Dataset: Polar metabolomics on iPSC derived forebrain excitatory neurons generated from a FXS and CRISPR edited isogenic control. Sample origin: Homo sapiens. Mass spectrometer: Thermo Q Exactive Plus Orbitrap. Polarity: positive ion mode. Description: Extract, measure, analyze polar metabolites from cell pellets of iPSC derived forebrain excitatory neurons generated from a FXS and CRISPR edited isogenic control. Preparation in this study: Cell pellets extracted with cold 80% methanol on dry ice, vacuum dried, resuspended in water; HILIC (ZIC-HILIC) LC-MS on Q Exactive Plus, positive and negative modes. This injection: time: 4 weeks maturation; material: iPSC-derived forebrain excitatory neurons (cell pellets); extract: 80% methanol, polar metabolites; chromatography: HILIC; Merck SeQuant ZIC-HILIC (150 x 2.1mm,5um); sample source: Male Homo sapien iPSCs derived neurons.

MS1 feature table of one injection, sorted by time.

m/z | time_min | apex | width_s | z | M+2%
189.094 | 2.51 | 3.5e5 | 7 | - | -
261.131 | 2.51 | 2.4e5 | 9 | - | -
488.154 | 2.51 | 1.9e5 | 6 | - | -
657.235 | 2.51 | 1.9e5 | 9 | - | -
256.175 | 2.51 | 1.6e5 | 7 | - | -
218.139 | 2.51 | 1.5e5 | 6 | - | -
228.123 | 2.51 | 1.4e5 | 13 | - | -
366.139 | 2.51 | 1.2e5 | 6 | - | -
118.032 | 2.51 | 1.1e5 | 7 | - | -
242.175 | 2.51 | 8.2e4 | 16 | - | -
246.124 | 2.51 | 7.1e4 | 10 | - | -
196.097 | 2.51 | 6.9e4 | 6 | - | -
258.170 | 2.51 | 6.2e4 | 22 | - | -
165.076 | 2.54 | 2.7e5 | 10 | - | -
330.191 | 2.54 | 2.3e5 | 14 | - | -
285.133 | 2.54 | 2.0e5 | 10 | - | -
274.092 | 2.54 | 1.6e5 | 7 | - | -
118.091 | 2.54 | 6.2e4 | 10 | - | -
530.529 | 2.54 | 6.0e4 | 13 | - | -
307.115 | 2.56 | 4.1e5 | 16 | 1 | -
184.133 | 2.56 | 7.3e4 | 55 | - | -
212.105 | 2.56 | 6.6e4 | 22 | - | -
178.086 | 2.56 | 4.7e4 | 14 | - | -
100.040 | 2.56 | 4.6e4 | 27 | - | -
217.104 | 2.58 | 4.5e5 | 17 | - | -
122.060 | 2.58 | 8.0e4 | 33 | - | -
185.201 | 2.58 | 7.9e4 | 29 | - | -
368.425 | 2.58 | 7.1e4 | 65 | - | -
185.128 | 2.58 | 5.2e4 | 13 | - | -
400.378 | 2.58 | 4.4e4 | 7 | - | -
212.084 | 2.61 | 8.2e4 | 66 | - | -
402.107 | 2.63 | 2.0e5 | 45 | - | -
360.362 | 2.63 | 2.0e5 | 27 | 1 | -
267.145 | 2.63 | 8.3e4 | 17 | - | -
212.149 | 2.63 | 6.1e4 | 12 | - | -
428.373 | 2.66 | 1.7e5 | 14 | - | -
155.118 | 2.66 | 1.6e5 | 24 | - | -
96.081 | 2.66 | 1.2e5 | 16 | - | -
430.389 | 2.66 | 1.1e5 | 20 | - | -
168.102 | 2.66 | 7.6e4 | 55 | - | -
188.128 | 2.66 | 7.4e4 | 98 | - | -
115.089 | 2.66 | 7.0e4 | 7 | - | -
183.149 | 2.66 | 6.2e4 | 129 | - | -
170.165 | 2.68 | 8.3e4 | 38 | - | -
298.274 | 2.68 | 7.1e4 | 68 | - | -
230.139 | 2.68 | 6.6e4 | 32 | - | -
139.075 | 2.68 | 5.3e4 | 9 | - | -
160.133 | 2.68 | 4.4e4 | 10 | - | -
192.138 | 2.70 | 2.4e5 | 45 | - | -
172.097 | 2.70 | 1.1e5 | 39 | - | -
160.076 | 2.70 | 1.1e5 | 19 | - | -
104.111 | 2.70 | 1.1e5 | 65 | - | -
323.110 | 2.70 | 1.0e5 | 20 | - | -
200.145 | 2.70 | 7.5e4 | 13 | - | -
228.159 | 2.70 | 7.5e4 | 30 | - | -
118.091 | 2.70 | 7.1e4 | 13 | - | -
146.081 | 2.70 | 6.7e4 | 30 | - | -
140.071 | 2.70 | 6.6e4 | 13 | - | -
536.503 | 2.70 | 4.1e4 | 17 | - | -
422.083 | 2.73 | 3.6e5 | 51 | - | -
198.053 | 2.73 | 2.2e5 | 13 | - | -
222.053 | 2.73 | 1.6e5 | 12 | - | -
122.081 | 2.73 | 6.1e4 | 16 | - | -
290.139 | 2.73 | 5.7e4 | 20 | - | -
224.164 | 2.73 | 4.7e4 | 36 | - | -
416.373 | 2.75 | 5.9e4 | 126 | - | -
132.056 | 2.75 | 5.7e4 | 19 | - | -
200.128 | 2.75 | 4.4e4 | 30 | - | -
119.086 | 2.78 | 1.2e5 | 20 | - | -
162.112 | 2.78 | 5.0e4 | 23 | - | -
112.112 | 2.80 | 9.3e4 | 139 | - | -
200.201 | 2.80 | 8.5e4 | 19 | - | -
423.087 | 2.80 | 6.7e4 | 45 | - | -
342.336 | 2.80 | 6.0e4 | 25 | - | -
99.067 | 2.80 | 5.4e4 | 17 | - | -
352.321 | 2.80 | 4.8e4 | 14 | - | -
330.060 | 2.80 | 3.6e4 | 10 | - | -
402.358 | 2.83 | 1.4e5 | 32 | - | -
242.284 | 2.85 | 2.5e5 | 26 | - | -
138.091 | 2.85 | 1.2e5 | 36 | - | -
444.065 | 2.85 | 9.2e4 | 51 | - | -
178.130 | 2.85 | 7.0e4 | 26 | - | -
228.086 | 2.85 | 5.1e4 | 33 | - | -
82.066 | 2.85 | 4.9e4 | 40 | - | -
176.093 | 2.85 | 4.9e4 | 20 | - | -
207.101 | 2.87 | 7.8e4 | 33 | - | -
223.118 | 2.87 | 5.2e4 | 14 | - | -
105.074 | 2.87 | 3.5e4 | 14 | - | -
173.079 | 2.90 | 1.4e5 | 17 | - | -
168.123 | 2.92 | 1.2e5 | 17 | - | -
110.060 | 2.92 | 1.1e5 | 66 | - | -
360.128 | 2.92 | 1.0e5 | 25 | - | -
132.121 | 2.92 | 7.7e4 | 169 | - | -
238.180 | 2.92 | 6.4e4 | 35 | - | -
131.126 | 2.92 | 4.8e4 | 39 | - | -
96.064 | 2.92 | 4.5e4 | 32 | - | -
208.181 | 2.92 | 4.4e4 | 19 | - | -
226.107 | 2.92 | 4.3e4 | 20 | - | -
208.097 | 2.95 | 5.5e4 | 55 | - | -
186.149 | 2.95 | 4.6e4 | 17 | - | -
206.139 | 2.97 | 1.7e5 | 19 | - | -
224.103 | 2.99 | 5.7e4 | 10 | - | -
106.112 | 2.99 | 3.8e4 | 17 | - | -
225.111 | 3.02 | 1.4e5 | 17 | - | -
126.078 | 3.02 | 9.5e4 | 19 | - | -
428.275 | 3.02 | 8.1e4 | 111 | - | -
280.121 | 3.04 | 9.9e4 | 59 | - | -
298.097 | 3.04 | 4.9e4 | 14 | - | -
264.196 | 3.04 | 4.5e4 | 27 | - | -
149.071 | 3.04 | 4.0e4 | 14 | - | -
188.093 | 3.07 | 1.9e5 | 19 | - | -
96.045 | 3.07 | 1.0e5 | 49 | - | -
118.091 | 3.07 | 7.9e4 | 27 | - | -
633.171 | 3.07 | 5.7e4 | 40 | - | -
247.094 | 3.07 | 4.2e4 | 9 | - | -
270.243 | 3.07 | 4.2e4 | 25 | - | -
172.170 | 3.07 | 3.4e4 | 7 | - | -
207.018 | 3.09 | 6.0e4 | 177 | - | -
295.227 | 3.09 | 5.4e4 | 40 | - | -
340.284 | 3.09 | 4.9e4 | 45 | - | -
162.091 | 3.09 | 4.1e4 | 26 | - | -
261.110 | 3.11 | 6.9e4 | 39 | - | -
204.124 | 3.11 | 4.9e4 | 19 | - | -
239.106 | 3.11 | 4.7e4 | 19 | - | -
214.144 | 3.14 | 6.7e4 | 88 | - | -
195.005 | 3.14 | 5.4e4 | 13 | - | -
843.159 | 3.14 | 5.1e4 | 38 | - | -
158.986 | 3.14 | 4.9e4 | 55 | - | -
210.149 | 3.14 | 4.5e4 | 10 | - | -
232.169 | 3.14 | 4.1e4 | 23 | - | -
194.129 | 3.14 | 4.0e4 | 16 | - | -
111.067 | 3.14 | 3.8e4 | 16 | - | -
139.123 | 3.16 | 1.8e5 | 204 | - | -
178.109 | 3.16 | 1.0e5 | 51 | - | -
178.098 | 3.16 | 7.9e4 | 133 | - | -
204.088 | 3.16 | 7.6e4 | 116 | - | -
170.092 | 3.16 | 7.2e4 | 65 | - | -
196.119 | 3.16 | 6.0e4 | 29 | - | -
112.040 | 3.16 | 4.7e4 | 23 | - | -
101.116 | 3.16 | 3.4e4 | 9 | - | -
470.143 | 3.19 | 2.9e5 | 6 | - | -
154.053 | 3.19 | 1.3e5 | 33 | - | -
182.048 | 3.19 | 9.6e4 | 14 | - | -
388.342 | 3.19 | 6.1e4 | 113 | - | -
312.253 | 3.19 | 4.8e4 | 38 | - | -
165.139 | 3.19 | 4.7e4 | 10 | - | -
218.104 | 3.19 | 4.1e4 | 14 | - | -
183.113 | 3.19 | 4.0e4 | 12 | - | -
111.044 | 3.19 | 3.8e4 | 51 | - | -
208.154 | 3.21 | 1.7e5 | 23 | - | -
171.186 | 3.21 | 1.3e5 | 33 | - | -
137.107 | 3.21 | 5.3e4 | 35 | - | -
269.211 | 3.21 | 5.0e4 | 68 | - | -
133.097 | 3.21 | 4.4e4 | 17 | - | -
171.138 | 3.21 | 4.0e4 | 27 | - | -
203.184 | 3.24 | 2.1e5 | 22 | - | -
146.060 | 3.24 | 5.8e4 | 72 | - | -
167.154 | 3.24 | 5.7e4 | 53 | - | -
374.326 | 3.24 | 5.0e4 | 23 | - | -
149.096 | 3.24 | 4.9e4 | 36 | - | -
208.170 | 3.24 | 4.5e4 | 23 | - | -
192.088 | 3.24 | 4.4e4 | 29 | - | -
136.112 | 3.24 | 4.1e4 | 9 | - | -
314.180 | 3.24 | 3.6e4 | 13 | - | -
147.055 | 3.24 | 3.6e4 | 12 | - | -
355.063 | 3.26 | 2.3e5 | 19 | 1 | -
186.222 | 3.26 | 1.1e5 | 22 | - | -
201.160 | 3.26 | 4.8e4 | 32 | - | -
488.154 | 3.26 | 4.0e4 | 13 | - | -
114.128 | 3.28 | 1.4e5 | 104 | - | -
144.138 | 3.28 | 3.7e4 | 19 | - | -
124.053 | 3.31 | 6.9e4 | 10 | - | -
96.056 | 3.31 | 4.6e4 | 10 | - | -
158.081 | 3.31 | 4.5e4 | 23 | - | -
135.092 | 3.31 | 4.3e4 | 19 | - | -
177.139 | 3.33 | 9.6e4 | 65 | - | -
128.107 | 3.33 | 8.3e4 | 38 | - | -
284.197 | 3.33 | 6.8e4 | 65 | - | -
140.107 | 3.33 | 5.9e4 | 114 | - | -
202.144 | 3.33 | 5.5e4 | 45 | - | -
116.082 | 3.33 | 4.4e4 | 10 | - | -
178.072 | 3.33 | 4.4e4 | 26 | - | -
112.095 | 3.33 | 4.0e4 | 19 | - | -
172.170 | 3.33 | 3.8e4 | 7 | - | -
173.129 | 3.33 | 3.6e4 | 30 | - | -
235.119 | 3.33 | 3.3e4 | 9 | - | -
250.107 | 3.36 | 4.3e5 | 29 | 1 | -
150.128 | 3.36 | 1.7e5 | 111 | - | -
170.118 | 3.36 | 1.6e5 | 38 | - | -
178.114 | 3.36 | 1.3e5 | 12 | - | -
118.082 | 3.36 | 8.1e4 | 33 | - | -
232.108 | 3.36 | 4.4e4 | 14 | - | -
226.108 | 3.36 | 4.2e4 | 27 | - | -
227.103 | 3.36 | 3.9e4 | 12 | - | -
97.040 | 3.38 | 1.1e5 | 29 | - | -
757.554 | 3.38 | 4.9e4 | 30 | - | -
187.108 | 3.38 | 4.0e4 | 19 | - | -
143.154 | 3.38 | 3.9e4 | 17 | - | -
122.071 | 3.40 | 3.1e5 | 195 | - | -
252.159 | 3.40 | 4.7e4 | 19 | - | -
196.097 | 3.40 | 4.1e4 | 46 | - | -
163.087 | 3.40 | 4.1e4 | 12 | - | -
549.544 | 3.40 | 3.9e4 | 14 | - | -
133.080 | 3.40 | 3.8e4 | 40 | - | -
263.096 | 3.40 | 3.7e4 | 12 | - | -
132.081 | 3.40 | 3.6e4 | 30 | - | -
343.306 | 3.40 | 3.5e4 | 17 | - | -
156.113 | 3.40 | 3.1e4 | 14 | - | -
193.122 | 3.43 | 4.9e4 | 22 | - | -
230.139 | 3.43 | 3.5e4 | 16 | - | -
210.197 | 3.45 | 1.2e5 | 83 | - | -
118.091 | 3.45 | 7.9e4 | 30 | - | -
250.093 | 3.45 | 5.7e4 | 25 | - | -
160.108 | 3.45 | 4.7e4 | 17 | - | -
440.331 | 3.45 | 3.8e4 | 20 | - | -
178.115 | 3.48 | 1.5e5 | 23 | - | -
222.149 | 3.48 | 1.4e5 | 35 | - | -
112.076 | 3.48 | 7.3e4 | 174 | - | -
253.128 | 3.48 | 4.9e4 | 45 | - | -
133.101 | 3.48 | 4.2e4 | 85 | - | -
217.126 | 3.50 | 1.3e5 | 32 | - | -
159.076 | 3.50 | 1.1e5 | 16 | - | -
196.133 | 3.50 | 1.0e5 | 62 | - | -
151.062 | 3.50 | 4.9e4 | 25 | - | -
268.129 | 3.50 | 4.2e4 | 19 | - | -
89.108 | 3.50 | 4.2e4 | 13 | - | -
180.130 | 3.52 | 1.3e5 | 65 | - | -
118.082 | 3.52 | 8.4e4 | 25 | - | -
163.133 | 3.52 | 3.6e4 | 16 | - | -
163.075 | 3.52 | 3.6e4 | 23 | - | -
663.453 | 3.52 | 3.4e4 | 23 | - | -
211.144 | 3.52 | 3.2e4 | 9 | - | -
125.096 | 3.52 | 3.1e4 | 9 | - | -
178.131 | 3.55 | 1.5e5 | 41 | - | -
439.328 | 3.55 | 1.4e5 | 28 | - | -
178.133 | 3.55 | 7.3e4 | 20 | - | -
183.113 | 3.55 | 4.9e4 | 65 | - | -
89.060 | 3.55 | 4.6e4 | 9 | - | -
124.112 | 3.55 | 4.3e4 | 45 | - | -
295.227 | 3.55 | 4.1e4 | 26 | - | -
295.201 | 3.55 | 3.9e4 | 15 | - | -
129.066 | 3.57 | 3.3e5 | 19 | - | -
178.130 | 3.57 | 1.3e5 | 62 | - | -
212.105 | 3.57 | 5.8e4 | 38 | - | -
470.143 | 3.60 | 1.4e5 | 13 | - | -
212.105 | 3.60 | 5.1e4 | 14 | - | -
92.058 | 3.60 | 4.8e4 | 42 | - | -
296.051 | 3.60 | 3.4e4 | 9 | - | -
107.049 | 3.60 | 3.3e4 | 9 | - | -
139.988 | 3.62 | 8.3e4 | 140 | - | -
197.103 | 3.62 | 5.7e4 | 23 | - | -
153.113 | 3.62 | 4.4e4 | 10 | - | -
82.066 | 3.62 | 3.2e4 | 6 | - | -
185.092 | 3.62 | 2.9e4 | 15 | - | -
179.120 | 3.64 | 1.0e5 | 54 | - | -
251.139 | 3.64 | 5.7e4 | 23 | - | -
163.086 | 3.64 | 2.9e4 | 17 | - | -
343.306 | 3.67 | 4.9e4 | 28 | - | -
159.100 | 3.67 | 2.7e4 | 9 | - | -
118.091 | 3.69 | 7.3e4 | 20 | - | -
200.128 | 3.69 | 5.7e4 | 59 | - | -
112.040 | 3.69 | 4.6e4 | 7 | - | -
264.196 | 3.69 | 4.2e4 | 32 | - | -
227.139 | 3.69 | 3.4e4 | 12 | - | -
247.173 | 3.72 | 1.8e5 | 28 | - | -
178.115 | 3.72 | 1.7e5 | 20 | - | -
180.138 | 3.72 | 1.3e5 | 97 | - | -
153.102 | 3.72 | 9.9e4 | 195 | - | -
188.164 | 3.72 | 8.7e4 | 16 | - | -
164.071 | 3.72 | 4.9e4 | 98 | - | -
149.096 | 3.72 | 4.7e4 | 30 | - | -
251.054 | 3.72 | 4.5e4 | 39 | - | -
232.119 | 3.72 | 4.4e4 | 36 | - | -
206.093 | 3.74 | 1.0e5 | 25 | - | -
162.103 | 3.74 | 9.8e4 | 42 | - | -
118.082 | 3.74 | 7.8e4 | 28 | - | -
244.154 | 3.74 | 7.0e4 | 39 | - | -
164.107 | 3.74 | 5.3e4 | 58 | - | -
208.181 | 3.74 | 5.2e4 | 84 | - | -
236.128 | 3.74 | 5.1e4 | 32 | - | -
172.169 | 3.74 | 4.2e4 | 20 | - | -
139.050 | 3.77 | 3.0e5 | 22 | - | -
159.149 | 3.77 | 4.4e4 | 14 | - | -
704.577 | 3.77 | 3.3e4 | 22 | - | -
340.284 | 3.77 | 3.0e4 | 15 | - | -
221.074 | 3.77 | 3.0e4 | 19 | - | -
174.055 | 3.77 | 2.8e4 | 14 | - | -
170.073 | 3.81 | 7.1e4 | 7 | - | -
134.060 | 3.84 | 4.2e5 | 16 | - | -
124.076 | 3.84 | 1.6e5 | 36 | - | -
289.118 | 3.84 | 6.1e4 | 19 | - | -
171.078 | 3.84 | 4.9e4 | 9 | - | -
199.108 | 3.84 | 4.5e4 | 28 | - | -
269.211 | 3.84 | 4.3e4 | 22 | - | -
212.105 | 3.84 | 4.2e4 | 19 | - | -
191.085 | 3.84 | 3.6e4 | 45 | - | -
171.138 | 3.84 | 3.5e4 | 7 | - | -
240.123 | 3.84 | 3.5e4 | 13 | - | -
196.077 | 3.86 | 5.2e4 | 10 | - | -
212.164 | 3.86 | 4.4e4 | 65 | - | -
93.045 | 3.86 | 4.3e4 | 20 | - | -
137.107 | 3.86 | 4.1e4 | 23 | - | -
272.185 | 3.86 | 3.7e4 | 7 | - | -
190.134 | 3.86 | 3.6e4 | 13 | - | -
262.144 | 3.86 | 3.5e4 | 10 | - | -
163.133 | 3.86 | 3.4e4 | 12 | - | -
167.118 | 3.89 | 7.1e4 | 98 | - | -
106.112 | 3.89 | 2.8e4 | 14 | - | -
151.087 | 3.91 | 9.6e4 | 152 | - | -
222.112 | 3.91 | 8.2e4 | 96 | - | -
280.121 | 3.91 | 4.4e4 | 30 | - | -
201.160 | 3.91 | 4.0e4 | 32 | - | -
131.126 | 3.91 | 3.5e4 | 23 | - | -
89.060 | 3.91 | 3.5e4 | 16 | - | -
124.039 | 3.93 | 5.8e4 | 36 | - | -
224.164 | 3.93 | 3.9e4 | 29 | - | -
175.123 | 3.93 | 3.5e4 | 13 | - | -
168.066 | 3.96 | 3.3e5 | 19 | 1 | -
104.037 | 3.96 | 4.2e4 | 78 | - | -
229.154 | 3.96 | 4.1e4 | 23 | - | -
278.248 | 3.96 | 3.6e4 | 13 | - | -
141.102 | 3.98 | 1.1e5 | 182 | - | -
191.093 | 3.98 | 8.6e4 | 146 | - | -
118.082 | 3.98 | 7.5e4 | 28 | - | -
132.089 | 3.98 | 3.6e4 | 7 | - | -
238.180 | 4.01 | 4.7e4 | 94 | - | -
128.090 | 4.01 | 4.4e4 | 38 | - | -
208.170 | 4.01 | 4.3e4 | 55 | - | -
102.055 | 4.01 | 3.7e4 | 36 | - | -
232.166 | 4.03 | 5.9e4 | 9 | - | -
234.918 | 4.03 | 5.3e4 | 77 | - | -
663.454 | 4.03 | 3.2e4 | 17 | - | -
289.162 | 4.06 | 4.3e5 | 6 | - | -
155.154 | 4.06 | 1.8e5 | 84 | - | -
209.102 | 4.06 | 8.2e4 | 25 | - | -
203.121 | 4.06 | 8.0e4 | 155 | - | -
180.113 | 4.06 | 7.0e4 | 117 | - | -
241.184 | 4.06 | 6.1e4 | 10 | - | -
176.107 | 4.06 | 5.1e4 | 78 | - | -
149.074 | 4.06 | 5.1e4 | 16 | - | -
169.142 | 4.06 | 4.5e4 | 32 | - | -
151.061 | 4.06 | 4.3e4 | 26 | - | -
245.149 | 4.06 | 4.0e4 | 64 | - | -
154.053 | 4.08 | 1.1e5 | 39 | - | -
104.111 | 4.08 | 7.5e4 | 45 | - | -
137.107 | 4.08 | 5.5e4 | 51 | - | -
187.098 | 4.08 | 5.3e4 | 117 | - | -
71.061 | 4.08 | 3.9e4 | 10 | - | -
272.185 | 4.08 | 3.6e4 | 19 | - | -
136.087 | 4.13 | 3.4e5 | 198 | - | -
85.029 | 4.13 | 8.6e4 | 25 | - | -
182.092 | 4.13 | 7.7e4 | 139 | - | -
167.082 | 4.13 | 7.5e4 | 73 | - | -
110.097 | 4.13 | 7.1e4 | 137 | - | -
214.107 | 4.13 | 6.8e4 | 33 | - | -
108.056 | 4.13 | 6.3e4 | 127 | - | -
82.066 | 4.13 | 4.9e4 | 65 | - | -
83.086 | 4.13 | 4.7e4 | 17 | - | -
184.108 | 4.13 | 4.6e4 | 45 | - | -
173.082 | 4.13 | 4.4e4 | 54 | - | -
113.071 | 4.15 | 4.1e5 | 179 | - | -
84.081 | 4.15 | 1.7e5 | 195 | - | -
84.056 | 4.15 | 7.2e4 | 179 | - | -
84.045 | 4.15 | 6.5e4 | 152 | - | -
116.082 | 4.15 | 5.6e4 | 52 | - | -
170.129 | 4.15 | 4.6e4 | 48 | - | -
201.139 | 4.15 | 4.4e4 | 20 | - | -
125.090 | 4.15 | 4.3e4 | 39 | - | -
550.628 | 4.15 | 4.2e4 | 20 | - | -
171.138 | 4.15 | 4.0e4 | 10 | - | -
231.084 | 4.15 | 3.8e4 | 13 | - | -
164.128 | 4.15 | 3.4e4 | 10 | - | -
262.143 | 4.15 | 2.9e4 | 15 | - | -
256.093 | 4.18 | 1.4e5 | 25 | - | -
296.051 | 4.18 | 4.2e4 | 25 | - | -
107.049 | 4.18 | 3.3e4 | 12 | - | -
156.102 | 4.20 | 1.3e5 | 35 | - | -
118.123 | 4.20 | 1.2e5 | 29 | - | -
118.082 | 4.20 | 1.0e5 | 54 | - | -
166.975 | 4.20 | 6.6e4 | 88 | - | -
178.072 | 4.20 | 5.5e4 | 46 | - | -
158.986 | 4.20 | 5.2e4 | 48 | - | -
185.092 | 4.20 | 4.7e4 | 6 | - | -
137.059 | 4.20 | 4.6e4 | 83 | - | -
192.088 | 4.20 | 4.5e4 | 52 | - | -
200.164 | 4.20 | 4.3e4 | 26 | - | -
239.106 | 4.20 | 3.8e4 | 25 | - | -
215.158 | 4.20 | 3.7e4 | 13 | - | -
163.087 | 4.20 | 3.6e4 | 10 | - | -
240.170 | 4.20 | 3.6e4 | 10 | - | -
188.107 | 4.20 | 3.6e4 | 13 | - | -
111.044 | 4.20 | 3.0e4 | 10 | - | -
129.055 | 4.22 | 5.0e4 | 88 | - | -
184.181 | 4.22 | 4.2e4 | 9 | - | -
141.051 | 4.25 | 5.8e4 | 15 | - | -
193.122 | 4.25 | 3.1e4 | 15 | - | -
268.104 | 4.27 | 3.9e5 | 20 | 1 | -
177.077 | 4.27 | 7.2e4 | 55 | - | -
145.105 | 4.27 | 3.9e4 | 17 | - | -
173.128 | 4.27 | 3.6e4 | 9 | - | -
